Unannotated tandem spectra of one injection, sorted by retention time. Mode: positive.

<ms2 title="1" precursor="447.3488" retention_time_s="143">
<mz_array>85.0750 99.0372 141.1500 149.0509 193.1901 221.1004 243.0218 280.1029 286.9486 289.2068 302.0369 307.2515 314.2324 347.0764 350.0151 362.9500 384.3361 387.2786 388.2910 389.9056 399.0890 405.0448 429.0530 429.9799 431.2009 437.7682</mz_array>
<intensity_array>0.11 0.10 0.43 0.09 0.04 0.07 0.03 0.03 0.10 0.48 0.05 0.28 0.04 0.06 0.05 0.05 0.05 0.09 0.10 0.03 0.10 0.04 0.17 0.10 1.00 0.07</intensity_array>
</ms2>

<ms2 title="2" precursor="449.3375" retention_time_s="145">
<mz_array>126.0874 162.9096 187.9716 223.0276 234.1250 269.1215 289.3067 290.1589 292.8795 301.0211 335.2146 345.1303 363.9007 364.8973 368.9604 373.4154 387.4508 390.1543 391.3797 403.3154 404.1729 405.1948 410.9083 413.1664 422.9190 431.1684 432.1432 433.2516</mz_array>
<intensity_array>0.11 0.11 0.09 0.12 0.13 0.08 0.14 0.32 0.12 0.11 0.28 0.13 0.18 0.23 0.09 0.25 0.10 0.24 0.40 0.15 0.41 0.23 0.26 0.33 0.47 1.00 0.49 0.54</intensity_array>
</ms2>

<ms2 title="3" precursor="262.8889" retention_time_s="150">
<mz_array>119.1351 121.0410 123.1399 132.1603 133.0533 161.1682 162.9660 164.9562 175.1707 187.1487 192.1688 203.1860 205.0687 213.0678 219.0106 221.1198 222.0218 235.2266 244.2856 245.1540</mz_array>
<intensity_array>0.16 0.33 0.04 0.43 0.10 0.15 0.07 0.92 0.07 0.04 0.04 0.07 0.08 0.04 0.05 0.25 0.18 0.26 0.16 1.00</intensity_array>
</ms2>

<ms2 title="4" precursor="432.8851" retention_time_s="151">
<mz_array>98.9908 109.1195 127.1333 164.9695 209.0768 222.1041 276.1157 289.1780 295.2378 301.0220 305.0148 313.2819 319.0531 321.1003 323.0141 335.2437 343.2741 358.1064 369.3721 373.2061 373.8557 387.3188 389.1867 397.2154 405.3079 414.7168 415.4520 416.3368</mz_array>
<intensity_array>0.06 0.06 0.06 0.06 0.19 0.07 0.08 0.10 0.06 0.12 0.06 0.15 0.23 1.00 0.60 0.11 0.06 0.06 0.24 0.10 0.07 0.27 0.14 0.26 0.08 0.55 0.47 0.25</intensity_array>
</ms2>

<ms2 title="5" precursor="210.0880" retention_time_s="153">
<mz_array>91.0962 140.1391 152.9816 164.0794 167.9988 168.8631 192.0804</mz_array>
<intensity_array>0.17 0.15 0.10 0.12 1.00 0.16 0.45</intensity_array>
</ms2>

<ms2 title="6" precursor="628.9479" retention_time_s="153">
<mz_array>199.1288 223.0210 258.8170 382.4132 383.2107 438.3699 450.7908 455.0378 481.2640 496.9444 509.0565 515.7492 531.2711 537.9445 549.1255 562.9500 568.9025 569.6454 610.7419 611.5378 628.9484</mz_array>
<intensity_array>0.10 0.08 0.17 0.16 0.20 0.10 0.12 0.16 0.12 0.18 0.18 0.37 0.21 0.06 0.10 0.07 0.08 0.07 1.00 0.34 0.23</intensity_array>
</ms2>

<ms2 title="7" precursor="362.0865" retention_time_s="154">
<mz_array>114.9607 135.9530 138.9906 171.1741 196.1545 199.2155 232.0847 281.1393 290.0489 300.0983 302.0810 309.2763 317.2483 320.0196 344.2378 345.3529</mz_array>
<intensity_array>0.04 1.00 0.06 0.04 0.06 0.20 0.07 0.05 0.03 0.07 0.04 0.05 0.03 0.05 0.09 0.03</intensity_array>
</ms2>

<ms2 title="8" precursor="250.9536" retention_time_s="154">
<mz_array>125.0830 129.1176 151.0921 174.9686 177.0545 178.1169 191.0970 192.0466 205.0991 207.1695 209.0938 216.1145 221.0067 232.2568 233.1984</mz_array>
<intensity_array>0.03 0.04 0.06 0.32 0.06 0.07 0.07 0.03 0.12 0.06 0.07 0.17 0.10 0.05 1.00</intensity_array>
</ms2>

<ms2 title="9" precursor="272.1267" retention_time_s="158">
<mz_array>70.0909 81.0039 86.0746 90.0570 92.9795 98.0486 100.0484 114.0708 116.1370 123.9396 128.0180 138.1460 143.0177 156.0372 170.1458 174.1610 186.1407 196.2234 199.1842 208.1684 218.1166 226.0940 227.2187 229.0709 242.2133 245.1723 254.1997 255.2341</mz_array>
<intensity_array>0.04 0.14 0.05 0.16 0.06 0.55 0.04 0.20 0.21 0.12 0.10 0.13 1.00 0.90 0.08 0.38 0.06 0.07 0.04 0.32 0.04 0.09 0.04 0.06 0.06 0.16 0.20 0.43</intensity_array>
</ms2>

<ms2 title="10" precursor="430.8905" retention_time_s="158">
<mz_array>208.9736 210.9919 259.0179 298.3268 307.3267 309.1794 318.9514 319.8669 320.9986 331.3690 333.3199 360.0878 361.1251 367.2625 368.3265 371.2201 372.1712 377.3397 385.2189 386.2586 387.1376 395.3267 396.1680 399.2321 412.2724 413.2814 414.1868 422.3208</mz_array>
<intensity_array>0.11 0.11 0.10 0.08 0.07 0.11 0.53 0.07 1.00 0.09 0.12 0.07 0.07 0.11 0.07 0.11 0.09 0.08 0.53 0.20 0.10 0.16 0.09 0.21 0.12 0.43 0.12 0.23</intensity_array>
</ms2>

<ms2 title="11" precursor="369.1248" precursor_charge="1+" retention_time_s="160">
<mz_array>115.9706 160.0137 161.0117 161.9709 208.0539 209.0600 210.0611 233.1437 234.0397 336.1661 337.1201</mz_array>
<intensity_array>0.03 0.54 0.40 1.00 0.21 0.09 0.05 0.03 0.06 0.08 0.20</intensity_array>
</ms2>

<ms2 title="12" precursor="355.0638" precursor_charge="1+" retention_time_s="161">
<mz_array>260.9962 337.1934</mz_array>
<intensity_array>1.00 0.11</intensity_array>
</ms2>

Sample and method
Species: Homo sapiens
Acquired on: LTQ Orbitrap Velos
Sample: method: lipidomics LC-MS/MS, positive mode, HSS T3, LTQ Orbitrap Velos; treatment: icMERS-CoV infection; time: 12 h; material: primary lung fibroblasts
Project: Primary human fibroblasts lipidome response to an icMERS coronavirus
